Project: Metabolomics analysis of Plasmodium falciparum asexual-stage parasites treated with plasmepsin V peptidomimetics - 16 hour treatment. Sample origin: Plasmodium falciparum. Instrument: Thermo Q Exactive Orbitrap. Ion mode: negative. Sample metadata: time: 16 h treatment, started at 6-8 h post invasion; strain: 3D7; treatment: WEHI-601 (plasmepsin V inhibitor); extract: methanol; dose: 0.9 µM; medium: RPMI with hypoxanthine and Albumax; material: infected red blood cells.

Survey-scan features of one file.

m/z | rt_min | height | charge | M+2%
93.287 | 3.68 | 1.1e5 | - | -
89.949 | 3.68 | 1.0e5 | - | -
98.395 | 3.68 | 7.3e4 | - | -
387.185 | 3.70 | 2.5e5 | - | -
894.506 | 3.70 | 2.5e5 | - | -
804.482 | 3.70 | 1.4e5 | - | -
225.149 | 3.70 | 1.3e5 | - | -
339.327 | 3.72 | 2.7e5 | - | -
401.201 | 3.72 | 2.5e5 | - | -
341.195 | 3.72 | 2.4e5 | - | -
780.485 | 3.72 | 1.3e5 | - | -
353.343 | 3.72 | 1.0e5 | - | -
989.679 | 3.73 | 2.4e5 | - | -
568.263 | 3.73 | 2.4e5 | - | -
367.358 | 3.73 | 1.3e5 | - | -
642.583 | 3.76 | 9.0e4 | - | -
255.088 | 3.76 | 8.4e4 | - | -
796.391 | 3.79 | 1.9e5 | - | -
122.972 | 3.79 | 1.5e5 | - | -
239.140 | 3.79 | 9.7e4 | - | -
637.506 | 3.79 | 9.4e4 | - | -
712.295 | 3.81 | 2.3e5 | - | -
299.259 | 3.81 | 1.8e5 | - | -
193.050 | 3.81 | 6.7e4 | - | -
822.493 | 3.82 | 2.4e5 | - | -
737.497 | 3.82 | 2.3e5 | - | -
165.041 | 3.82 | 2.3e5 | - | -
92.728 | 3.82 | 1.9e5 | - | -
566.551 | 3.82 | 1.9e5 | - | -
90.952 | 3.82 | 7.9e4 | - | -
186.972 | 3.82 | 7.2e4 | - | -
277.181 | 3.84 | 2.5e5 | - | -
632.599 | 3.84 | 2.5e5 | 1 | -
239.059 | 3.84 | 2.3e5 | - | -
285.222 | 3.84 | 2.1e5 | - | -
255.189 | 3.85 | 2.8e5 | - | -
283.212 | 3.85 | 2.7e5 | - | -
740.327 | 3.85 | 2.5e5 | - | -
91.177 | 3.85 | 1.2e5 | - | -
144.981 | 3.85 | 8.5e4 | - | -
271.227 | 3.85 | 6.7e4 | - | -
225.185 | 3.87 | 2.0e5 | - | -
672.630 | 3.87 | 1.8e5 | - | -
256.222 | 3.87 | 1.1e5 | - | -
228.920 | 3.87 | 8.0e4 | - | -
768.359 | 3.88 | 2.7e5 | - | -
905.559 | 3.88 | 2.4e5 | - | -
538.518 | 3.88 | 2.2e5 | - | -
123.971 | 3.88 | 2.0e5 | - | -
239.129 | 3.88 | 1.9e5 | - | -
269.212 | 3.88 | 1.6e5 | - | -
848.518 | 3.88 | 1.4e5 | - | -
642.586 | 3.88 | 7.3e4 | - | -
701.526 | 3.90 | 2.1e5 | - | -
850.522 | 3.90 | 1.8e5 | - | -
295.227 | 3.90 | 7.7e4 | - | -
816.541 | 3.91 | 2.3e5 | 1 | -
728.561 | 3.91 | 2.1e5 | - | -
869.576 | 3.91 | 1.9e5 | - | -
136.999 | 3.91 | 1.8e5 | - | -
90.953 | 3.91 | 1.8e5 | - | -
673.638 | 3.91 | 8.0e4 | - | -
267.144 | 3.91 | 7.2e4 | - | -
122.000 | 3.91 | 6.9e4 | - | -
141.982 | 3.91 | 6.7e4 | - | -
91.177 | 3.93 | 2.0e5 | - | -
712.494 | 3.93 | 1.9e5 | - | -
314.900 | 3.93 | 1.7e5 | - | -
565.541 | 3.93 | 1.6e5 | - | -
674.647 | 3.94 | 2.1e5 | - | -
867.562 | 3.94 | 2.0e5 | - | -
213.186 | 3.94 | 1.8e5 | - | -
568.268 | 3.94 | 1.5e5 | - | -
241.574 | 3.94 | 1.3e5 | - | -
242.221 | 3.94 | 1.1e5 | - | -
100.989 | 3.94 | 8.4e4 | - | -
91.288 | 3.94 | 7.6e4 | - | -
91.064 | 3.94 | 7.5e4 | - | -
236.106 | 3.94 | 7.4e4 | - | -
225.173 | 3.94 | 7.2e4 | - | -
171.066 | 3.94 | 6.1e4 | - | -
924.522 | 3.96 | 2.4e5 | - | -
823.585 | 3.96 | 2.0e5 | - | -
841.546 | 3.96 | 1.7e5 | - | -
796.561 | 3.96 | 1.4e5 | - | -
745.560 | 3.97 | 2.2e5 | - | -
780.589 | 3.97 | 2.0e5 | - | -
688.495 | 3.97 | 1.6e5 | - | -
143.035 | 3.97 | 1.3e5 | - | -
221.082 | 3.99 | 2.5e5 | - | -
928.553 | 3.99 | 2.1e5 | - | -
277.144 | 3.99 | 1.8e5 | - | -
930.569 | 3.99 | 1.6e5 | - | -
696.473 | 3.99 | 1.3e5 | - | -
211.170 | 3.99 | 1.2e5 | - | -
301.218 | 4.00 | 2.4e5 | - | -
358.656 | 4.00 | 1.1e5 | - | -
93.620 | 4.00 | 5.1e4 | - | -
793.549 | 4.02 | 2.5e5 | - | -
90.061 | 4.02 | 1.4e5 | - | -
725.524 | 4.02 | 7.0e4 | - | -
1008.505 | 4.02 | 6.5e4 | - | -
233.155 | 4.02 | 6.1e4 | - | -
986.523 | 4.02 | 5.5e4 | - | -
94.981 | 4.04 | 2.6e5 | - | -
927.541 | 4.04 | 1.7e5 | - | -
616.472 | 4.04 | 1.5e5 | - | -
726.543 | 4.04 | 1.5e5 | - | -
954.570 | 4.04 | 1.2e5 | - | -
800.506 | 4.05 | 2.3e5 | - | -
522.283 | 4.05 | 1.7e5 | - | -
197.155 | 4.05 | 1.4e5 | - | -
154.087 | 4.05 | 1.1e5 | - | -
546.281 | 4.05 | 1.1e5 | - | -
188.911 | 4.05 | 6.7e4 | - | -
826.519 | 4.05 | 5.7e4 | - | -
871.662 | 4.07 | 2.8e5 | 1 | -
185.155 | 4.07 | 2.3e5 | - | -
221.155 | 4.07 | 1.3e5 | - | -
845.645 | 4.07 | 1.3e5 | - | -
950.539 | 4.07 | 1.2e5 | - | -
271.228 | 4.07 | 6.5e4 | - | -
358.154 | 4.08 | 2.2e5 | - | -
798.491 | 4.08 | 1.6e5 | - | -
592.568 | 4.08 | 1.3e5 | - | -
1010.520 | 4.08 | 1.2e5 | - | -
823.496 | 4.08 | 1.0e5 | - | -
409.237 | 4.08 | 9.0e4 | - | -
193.051 | 4.08 | 5.3e4 | - | -
387.157 | 4.10 | 1.3e5 | - | -
305.122 | 4.10 | 1.1e5 | - | -
729.566 | 4.10 | 1.1e5 | - | -
906.562 | 4.10 | 9.6e4 | - | -
254.103 | 4.11 | 1.5e5 | - | -
342.140 | 4.11 | 1.3e5 | - | -
348.388 | 4.11 | 1.2e5 | - | -
345.146 | 4.11 | 1.2e5 | - | -
359.162 | 4.11 | 1.2e5 | - | -
957.658 | 4.11 | 1.2e5 | - | -
925.526 | 4.11 | 1.0e5 | - | -
690.509 | 4.11 | 1.0e5 | - | -
600.353 | 4.11 | 9.5e4 | - | -
335.133 | 4.11 | 9.0e4 | - | -
791.597 | 4.13 | 2.2e5 | - | -
268.083 | 4.13 | 1.7e5 | - | -
172.142 | 4.13 | 1.2e5 | - | -
284.114 | 4.13 | 4.7e4 | - | -
227.167 | 4.14 | 1.2e5 | - | -
206.163 | 4.14 | 1.1e5 | - | -
207.139 | 4.14 | 5.4e4 | - | -
90.950 | 4.14 | 5.2e4 | - | -
314.918 | 4.14 | 4.7e4 | - | -
350.139 | 4.14 | 4.7e4 | - | -
599.321 | 4.16 | 1.6e5 | - | -
169.124 | 4.16 | 1.2e5 | - | -
269.129 | 4.16 | 9.6e4 | - | -
401.370 | 4.16 | 5.5e4 | - | -
948.523 | 4.16 | 5.1e4 | - | -
590.815 | 4.16 | 4.4e4 | - | -
371.125 | 4.17 | 1.7e5 | - | -
101.989 | 4.17 | 1.0e5 | - | -
157.051 | 4.17 | 5.4e4 | - | -
932.585 | 4.17 | 4.7e4 | - | -
760.519 | 4.19 | 6.9e4 | - | -
93.620 | 4.19 | 5.6e4 | - | -
336.900 | 4.20 | 1.5e5 | - | -
112.986 | 4.20 | 1.3e5 | - | -
674.486 | 4.20 | 8.4e4 | - | -
929.557 | 4.20 | 8.1e4 | - | -
785.541 | 4.22 | 1.1e5 | - | -
869.580 | 4.22 | 9.1e4 | - | -
824.498 | 4.22 | 8.3e4 | - | -
168.962 | 4.22 | 7.8e4 | - | -
674.647 | 4.25 | 1.4e5 | - | -
239.140 | 4.25 | 1.4e5 | - | -
188.957 | 4.25 | 1.3e5 | - | -
848.670 | 4.25 | 9.1e4 | - | -
122.978 | 4.25 | 8.9e4 | - | -
830.497 | 4.25 | 7.7e4 | - | -
359.125 | 4.25 | 7.6e4 | - | -
847.594 | 4.27 | 2.4e5 | - | -
327.135 | 4.27 | 1.9e5 | - | -
612.389 | 4.28 | 2.3e5 | - | -
330.120 | 4.28 | 1.2e5 | - | -
712.304 | 4.28 | 1.1e5 | - | -
528.309 | 4.28 | 1.1e5 | - | -
368.384 | 4.28 | 8.7e4 | - | -
405.765 | 4.28 | 8.5e4 | - | -
188.906 | 4.28 | 8.4e4 | - | -
228.969 | 4.28 | 5.2e4 | - | -
100.996 | 4.28 | 4.8e4 | - | -
173.118 | 4.30 | 1.7e5 | - | -
878.540 | 4.30 | 9.5e4 | - | -
701.530 | 4.30 | 9.2e4 | - | -
122.954 | 4.30 | 8.1e4 | - | -
188.974 | 4.30 | 6.7e4 | - | -
826.523 | 4.30 | 4.9e4 | - | -
522.258 | 4.30 | 4.9e4 | - | -
100.973 | 4.30 | 4.7e4 | - | -
424.344 | 4.30 | 4.6e4 | - | -
